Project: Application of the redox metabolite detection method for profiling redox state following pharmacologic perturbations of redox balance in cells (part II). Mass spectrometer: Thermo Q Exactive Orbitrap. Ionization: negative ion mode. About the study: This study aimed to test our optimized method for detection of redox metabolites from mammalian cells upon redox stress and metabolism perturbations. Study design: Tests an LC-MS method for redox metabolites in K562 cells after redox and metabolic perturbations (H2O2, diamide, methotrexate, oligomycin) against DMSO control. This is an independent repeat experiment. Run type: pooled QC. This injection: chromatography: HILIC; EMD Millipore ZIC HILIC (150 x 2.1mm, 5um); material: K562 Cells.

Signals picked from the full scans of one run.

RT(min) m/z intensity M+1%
8.65 197.808 6.8e5 -
8.65 74.025 3.3e5 -
8.65 355.052 3.0e5 4
8.65 199.805 2.8e5 -
8.65 352.028 1.5e5 -
8.65 270.946 1.3e5 -
8.65 228.982 1.2e5 -
8.65 427.127 8.9e4 -
8.65 256.050 8.5e4 -
8.65 322.083 8.2e4 -
8.65 169.098 7.7e4 -
8.65 379.089 7.0e4 -
8.65 248.078 6.7e4 -
8.65 350.078 6.0e4 -
8.65 411.013 5.8e4 -
8.65 280.104 5.8e4 -
8.67 364.119 1.2e5 -
8.67 310.078 7.4e4 -
8.69 298.115 2.7e5 -
8.69 228.064 2.7e5 -
8.69 119.054 2.6e5 -
8.69 397.079 2.3e5 18
8.69 350.032 2.0e5 -
8.69 207.034 1.8e5 -
8.69 481.101 1.7e5 -
8.69 123.061 1.1e5 -
8.69 245.958 1.0e5 -
8.69 137.036 9.6e4 -
8.69 483.098 9.3e4 23
8.69 607.135 7.8e4 -
8.69 247.046 7.6e4 -
8.69 623.727 6.6e4 -
8.69 343.089 6.3e4 -
8.71 439.149 4.2e5 20
8.71 305.052 3.5e5 11
8.71 549.175 1.7e5 12
8.71 249.109 1.3e5 -
8.71 386.122 8.1e4 -
8.71 612.173 6.1e4 -
8.72 220.179 2.2e5 -
8.72 168.036 2.1e5 -
8.72 396.096 2.0e5 -
8.72 194.049 1.7e5 -
8.72 588.176 1.4e5 34
8.72 331.555 1.4e5 34
8.72 346.090 1.3e5 -
8.72 448.123 1.2e5 -
8.72 423.143 1.2e5 -
8.72 155.059 1.1e5 -
8.72 239.060 8.4e4 -
8.72 264.161 7.9e4 -
8.72 355.068 7.2e4 -
8.72 376.138 7.0e4 -
8.72 230.067 6.7e4 -
8.72 122.025 6.7e4 -
8.72 395.100 6.2e4 -
8.72 395.085 6.1e4 -
8.72 144.111 5.8e4 -
8.74 680.249 2.2e5 36
8.76 328.117 7.7e5 13
8.76 664.120 7.6e5 21
8.76 166.039 5.7e5 -
8.76 554.213 4.6e5 29
8.76 226.049 4.1e5 -
8.76 163.074 3.8e5 -
8.76 328.079 2.5e5 18
8.76 411.166 2.0e5 -
8.76 129.092 1.7e5 -
8.76 131.059 1.7e5 -
8.76 152.996 1.5e5 -
8.76 125.001 1.4e5 -
8.76 690.322 1.4e5 27
8.76 241.072 1.3e5 -
8.76 644.271 1.2e5 -
8.76 110.025 1.2e5 -
8.76 235.171 1.1e5 -
8.76 159.066 1.0e5 -
8.76 445.124 1.0e5 -
8.76 371.020 1.0e5 -
8.76 430.113 9.6e4 -
8.76 192.988 9.5e4 -
8.76 428.110 9.3e4 -
8.76 302.101 9.0e4 -
8.76 253.217 8.9e4 -
8.76 282.252 8.8e4 -
8.76 375.154 8.8e4 -
8.76 540.217 8.2e4 -
8.76 309.047 7.8e4 -
8.76 300.085 7.0e4 -
8.76 362.994 6.8e4 -
8.76 245.053 6.5e4 -
8.76 319.092 5.9e4 -
8.76 446.108 5.7e4 -
8.76 354.074 5.7e4 -
8.78 288.120 4.6e5 20
8.78 316.117 2.8e5 16
8.78 261.132 1.8e5 -
8.78 297.883 1.1e5 -
8.79 141.980 9.4e5 -
8.79 283.114 7.2e5 6
8.79 383.101 6.9e5 15
8.79 188.021 5.0e5 -
8.79 211.002 4.8e5 -
8.79 436.160 4.7e5 21
8.79 152.044 3.0e5 -
8.79 297.109 2.7e5 -
8.79 334.126 2.3e5 19
8.79 382.105 1.9e5 -
8.79 190.018 1.7e5 -
8.79 224.057 1.7e5 -
8.79 327.057 1.4e5 -
8.79 295.885 1.4e5 -
8.79 346.128 1.3e5 -
8.79 341.151 1.2e5 -
8.79 230.020 1.2e5 -
8.79 229.083 1.0e5 -
8.79 291.072 9.7e4 -
8.79 353.037 8.4e4 -
8.79 321.105 8.3e4 -
8.79 559.249 7.8e4 13
8.79 247.040 7.7e4 -
8.79 391.066 7.3e4 -
8.79 561.183 7.2e4 -
8.79 418.149 7.0e4 -
8.79 226.018 6.4e4 -
8.79 322.090 6.3e4 -
8.81 649.307 1.1e5 -
8.83 304.079 3.9e5 21
8.83 212.066 2.1e5 -
8.83 387.079 1.7e5 -
8.83 84.009 1.6e5 -
8.83 95.934 1.5e5 -
8.83 369.085 1.3e5 -
8.83 177.092 9.8e4 -
8.83 304.068 9.0e4 -
8.83 162.041 8.4e4 -
8.83 116.035 8.0e4 -
8.83 118.005 7.6e4 -
8.83 413.040 7.5e4 -
8.83 185.155 7.2e4 -
8.83 245.013 6.6e4 -
8.83 275.013 6.3e4 -
8.83 403.196 6.3e4 -
8.85 357.068 5.6e5 14
8.85 397.090 4.1e5 -
8.85 307.115 1.7e5 5
8.85 339.075 1.5e5 -
8.85 254.016 1.1e5 -
8.85 387.062 1.0e5 -
8.87 352.094 8.1e5 -
8.87 255.233 4.0e5 -
8.87 114.056 3.5e5 -
8.87 365.053 2.1e5 -
8.87 212.003 2.0e5 -
8.87 100.986 2.0e5 -
8.87 224.065 1.8e5 -
8.87 227.202 1.8e5 -
8.87 177.041 1.3e5 -
8.87 138.015 1.3e5 -
8.87 205.160 8.3e4 -
8.87 397.116 8.2e4 -
8.87 341.073 8.1e4 -
8.87 143.071 8.0e4 -
8.87 364.057 6.6e4 -
8.87 345.105 6.5e4 -
8.87 371.067 6.1e4 -
8.87 239.140 6.0e4 -
8.87 351.012 6.0e4 -
8.87 429.153 5.8e4 -
8.89 293.036 1.5e5 -
8.90 258.062 1.9e5 -
8.90 211.083 1.8e5 -
8.90 197.943 1.7e5 -
8.90 92.048 1.4e5 -
8.90 168.082 1.2e5 -
8.90 125.018 1.2e5 -
8.90 314.001 1.1e5 -
8.90 283.103 1.1e5 -
8.90 430.009 1.0e5 -
8.90 332.012 8.8e4 -
8.90 375.079 8.6e4 -
8.90 185.082 8.3e4 -
8.90 243.028 8.1e4 -
8.90 237.062 7.8e4 -
8.90 151.040 7.1e4 -
8.90 155.993 6.5e4 -
8.90 382.080 6.3e4 -
8.90 326.188 6.1e4 -
8.90 256.049 6.0e4 -
8.90 230.013 5.9e4 -
8.90 399.083 5.9e4 -
8.92 247.059 7.8e4 -
8.92 448.020 6.0e4 -
8.94 112.988 8.1e5 -
8.94 255.992 5.3e5 -
8.94 166.054 4.7e5 -
8.94 302.959 3.7e5 -
8.94 265.057 3.7e5 -
8.94 378.073 3.5e5 -
8.94 130.015 3.4e5 -
8.94 194.046 2.3e5 -
8.94 151.985 2.2e5 -
8.94 380.073 1.9e5 -
8.94 76.970 1.8e5 -
8.94 171.103 1.5e5 -
8.94 140.982 1.5e5 -
8.94 93.035 1.4e5 -
8.94 127.999 1.1e5 -
8.94 131.024 1.0e5 -
8.94 398.059 9.5e4 -
8.94 95.980 9.5e4 -
8.94 317.025 8.6e4 -
8.94 143.976 8.1e4 -
8.94 288.022 6.8e4 -
8.94 427.127 6.6e4 -
8.94 516.028 6.4e4 -
8.94 265.148 6.4e4 -
8.96 329.997 8.9e4 -
8.96 436.057 8.7e4 -
8.97 140.984 6.9e5 -
8.97 95.014 4.9e5 -
8.97 280.977 3.6e5 -
8.97 149.046 3.5e5 -
8.97 139.979 2.7e5 -
8.97 125.024 2.7e5 -
8.97 270.011 2.6e5 -
8.97 353.073 2.5e5 26
8.97 494.046 2.4e5 19
8.97 102.020 2.4e5 -
8.97 72.993 2.4e5 -
8.97 275.054 2.1e5 -
8.97 153.017 1.8e5 -
8.97 139.977 1.5e5 -
8.97 339.200 1.5e5 -
8.97 191.039 1.1e5 -
8.97 86.025 1.1e5 -
8.97 257.982 1.0e5 -
8.97 269.088 1.0e5 -
8.97 226.002 9.9e4 -
8.97 86.033 9.8e4 -
8.97 331.018 9.7e4 -
8.97 97.030 9.5e4 -
8.97 321.095 9.3e4 -
8.97 425.147 8.5e4 -
8.97 350.023 7.9e4 -
8.97 249.150 7.5e4 -
8.97 487.048 7.3e4 -
8.97 250.145 6.8e4 -
8.97 287.010 6.2e4 -
8.97 304.954 6.0e4 -
8.99 359.120 6.3e5 16
8.99 383.986 2.9e5 16
8.99 277.033 1.0e5 -
9.01 309.916 7.3e5 9
9.01 394.081 4.2e5 -
9.01 229.977 3.1e5 -
9.01 335.062 2.2e5 -
9.01 435.079 2.1e5 22
9.01 421.227 2.1e5 28
9.01 547.169 1.8e5 26
9.01 141.017 1.7e5 -
9.01 130.999 1.6e5 -
9.01 170.997 1.5e5 -
9.01 347.026 1.5e5 -
9.01 88.012 1.4e5 -
9.01 78.959 1.4e5 -
9.01 115.040 1.3e5 -
9.01 685.138 1.3e5 -
9.01 607.939 1.3e5 -
9.01 393.084 1.3e5 -
9.01 331.046 1.2e5 -
9.01 559.135 1.2e5 -
9.01 300.120 1.1e5 -
9.01 151.004 1.1e5 -
9.01 360.071 1.1e5 -
9.01 229.959 9.9e4 -
9.01 223.029 8.7e4 -
9.01 185.987 8.3e4 -
9.01 293.052 7.7e4 -
9.01 331.105 6.6e4 -
9.01 297.153 6.6e4 -
9.01 699.086 6.3e4 -
9.01 155.010 6.2e4 -
9.01 426.938 5.8e4 -
9.03 397.080 4.3e5 24
9.03 331.056 1.7e5 -
9.03 562.038 8.5e4 -
9.03 684.089 7.8e4 24
9.05 192.023 1.0e6 20
9.05 181.029 6.5e5 -
9.05 401.058 4.1e5 17
9.05 227.104 3.2e5 22
9.05 281.249 2.8e5 -
9.05 381.032 2.6e5 -
9.05 231.099 2.6e5 -
9.05 793.177 2.5e5 -
9.05 169.015 2.1e5 -
9.05 245.031 2.1e5 -
9.05 321.047 2.0e5 -
9.05 803.099 1.9e5 -
9.05 154.015 1.5e5 -
9.05 313.062 1.5e5 -
9.05 380.048 1.4e5 26
9.05 396.084 1.4e5 -
9.05 235.122 1.4e5 -
9.05 493.125 1.2e5 -
9.05 678.139 1.2e5 36
9.05 118.015 1.1e5 -
9.05 522.105 1.0e5 -
9.05 402.166 9.8e4 -
9.05 185.112 9.4e4 -
9.05 419.069 8.6e4 -
9.05 513.109 8.5e4 -
9.05 82.770 8.4e4 -
9.05 431.105 7.1e4 -
9.05 381.074 6.7e4 -
9.05 521.106 6.5e4 -
9.05 299.045 6.1e4 -
9.06 663.151 2.2e5 28
9.06 342.060 1.4e5 -
9.08 166.023 1.1e6 -
9.08 337.089 1.0e6 16
9.08 288.076 7.8e5 13
9.08 313.114 7.4e5 17
9.08 842.172 3.8e5 -
9.08 275.089 3.6e5 -
9.08 73.570 2.9e5 -
9.08 994.189 2.2e5 -
9.08 698.084 2.1e5 -
9.08 287.017 1.8e5 -
9.08 523.099 1.8e5 21
9.08 662.606 1.6e5 -
9.08 499.061 1.6e5 -
9.08 283.265 1.4e5 -
9.08 239.065 1.4e5 -
9.08 133.014 1.4e5 -
9.08 227.065 1.4e5 -
9.08 282.029 1.3e5 -
9.08 295.885 1.3e5 -
9.08 241.012 1.3e5 -
9.08 336.095 1.2e5 -
9.08 254.078 1.2e5 -
9.08 303.466 1.1e5 -
9.08 134.047 1.1e5 -
9.08 576.032 1.0e5 -
9.08 357.047 8.9e4 -
9.08 353.993 8.1e4 -
9.08 497.045 6.9e4 -
9.08 379.016 6.0e4 -
9.08 330.041 6.0e4 -
9.10 276.064 2.3e5 -
9.10 395.065 1.3e5 -
9.10 362.078 1.0e5 -
9.10 558.066 8.8e4 -
9.12 109.041 4.5e5 -
9.12 363.075 3.9e5 -
9.12 292.059 3.7e5 -
9.12 316.035 2.9e5 -
9.12 80.965 2.8e5 -
9.12 639.116 2.5e5 20
9.12 382.064 2.5e5 29
9.12 73.568 2.0e5 -
9.12 257.078 1.5e5 -
9.12 190.008 1.4e5 -
9.12 336.105 1.4e5 -
9.12 169.098 1.3e5 -
9.12 341.073 1.2e5 -
9.12 74.991 1.1e5 -
9.12 256.237 8.8e4 -
9.12 314.020 8.3e4 -
9.12 349.059 8.0e4 -
9.12 356.151 7.4e4 -
9.12 366.069 7.3e4 -
9.12 459.170 6.9e4 -
9.12 417.045 6.9e4 -
9.12 255.009 6.5e4 -
9.12 298.024 6.3e4 -
9.12 259.057 6.1e4 -
9.14 483.067 3.8e5 22
9.14 478.069 2.2e5 -
9.15 146.059 7.9e5 -
9.15 341.052 6.2e5 -
9.15 218.067 5.4e5 -
9.15 375.038 3.8e5 24
9.15 87.045 2.5e5 -
9.15 339.058 2.4e5 -
9.15 121.041 2.4e5 -
9.15 432.049 1.9e5 -
9.15 349.043 1.9e5 -
9.15 665.113 1.6e5 -
9.15 254.034 1.4e5 -
9.15 304.070 1.1e5 -
9.15 522.089 9.7e4 -
9.15 395.030 9.6e4 -
9.15 399.096 9.1e4 -
9.15 226.018 9.1e4 -
9.15 503.056 9.1e4 -
9.15 581.103 8.3e4 -
9.15 309.039 7.8e4 -
9.15 241.218 7.8e4 -
